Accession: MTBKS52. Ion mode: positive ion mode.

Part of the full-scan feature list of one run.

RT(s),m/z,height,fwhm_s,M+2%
621,165.988,9.1e0,5,-
621,115.965,2.4e1,9,-
621,468.304,8.1e0,2,-
622,158.000,2.0e1,6,-
622,171.993,9.1e0,5,-
623,169.979,1.8e1,5,-
623,116.973,8.1e0,5,-
623,390.321,3.6e1,5,-
623,111.521,2.4e1,19,-
623,114.967,9.1e0,4,-
624,128.953,4.6e1,14,-
624,381.262,3.2e1,5,-
624,404.340,2.3e1,12,-
624,184.989,2.2e1,3,-
624,130.009,1.5e1,10,-
624,460.215,7.1e0,4,-
624,475.250,7.1e0,3,-
625,241.888,1.7e1,3,-
625,130.968,3.6e1,15,-
626,112.516,1.3e1,9,-
626,156.985,1.0e1,3,-
627,184.983,2.4e1,9,-
627,100.012,1.0e1,11,-
628,113.012,1.4e1,6,-
628,335.252,4.4e1,3,-
628,182.973,1.9e1,2,-
629,112.966,1.0e1,4,-
629,163.988,6.1e0,6,-
629,493.278,2.4e1,3,-
629,516.310,1.6e1,4,-
629,130.006,1.4e1,6,-
629,171.996,1.1e1,4,-
629,277.211,7.6e0,6,-
629,126.959,7.0e0,7,-
630,452.242,3.6e1,3,-
630,617.230,2.9e1,4,-
630,241.883,1.7e1,4,-
630,287.615,1.5e1,4,-
631,115.965,2.7e1,19,-
632,158.005,2.4e1,13,-
632,154.991,1.5e1,5,-
632,169.979,1.5e1,6,-
632,113.016,1.6e1,9,-
632,112.515,1.5e1,6,-
634,186.957,3.9e1,5,-
635,498.297,3.2e1,4,-
635,593.249,1.8e1,4,-
635,668.332,1.4e1,4,-
636,1042.502,3.8e1,2,-
636,729.286,1.7e1,3,-
636,1068.960,1.1e1,3,-
636,569.238,3.5e1,4,-
636,678.372,3.2e1,3,-
636,368.644,2.6e1,4,-
636,741.262,1.3e1,6,-
637,154.985,2.6e1,8,-
637,163.146,1.0e1,4,-
637,358.153,1.4e1,4,-
637,407.181,9.1e0,5,-
638,101.072,9.0e0,5,-
639,468.308,4.4e1,4,-
640,241.884,1.7e1,5,-
640,143.963,1.6e1,3,-
640,223.984,7.1e0,4,-
641,113.018,1.3e1,5,-
642,163.991,6.6e0,4,-
642,128.950,3.3e1,7,-
643,158.005,2.5e1,7,-
643,100.012,1.1e1,7,-
643,452.241,4.1e1,5,-
644,141.961,4.4e1,12,-
644,287.624,1.7e1,2,-
644,1035.606,7.1e0,4,-
644,186.963,3.4e1,3,-
645,143.965,2.5e1,4,-
645,111.980,1.9e1,6,-
645,114.966,9.1e0,5,-
645,149.026,7.1e0,5,-
646,154.989,2.0e1,3,-
647,128.953,4.2e1,16,-
647,114.971,1.1e1,5,-
648,130.008,1.5e1,10,-
648,100.011,1.0e1,5,-
649,130.968,3.9e1,16,-
649,521.264,2.7e1,3,-
649,115.963,2.1e1,8,-
649,113.016,1.4e1,4,-
649,126.958,7.1e0,3,-
650,140.995,1.8e1,7,-
650,154.983,1.7e1,3,-
652,139.988,3.7e1,10,-
653,130.005,1.6e1,4,-
655,110.018,4.5e1,32,-
655,158.003,2.3e1,13,-
655,130.012,1.2e1,6,-
656,153.980,7.1e0,4,-
657,111.981,1.8e1,12,-
657,186.957,3.8e1,4,-
657,142.988,1.0e1,4,-
657,117.956,8.5e0,7,-
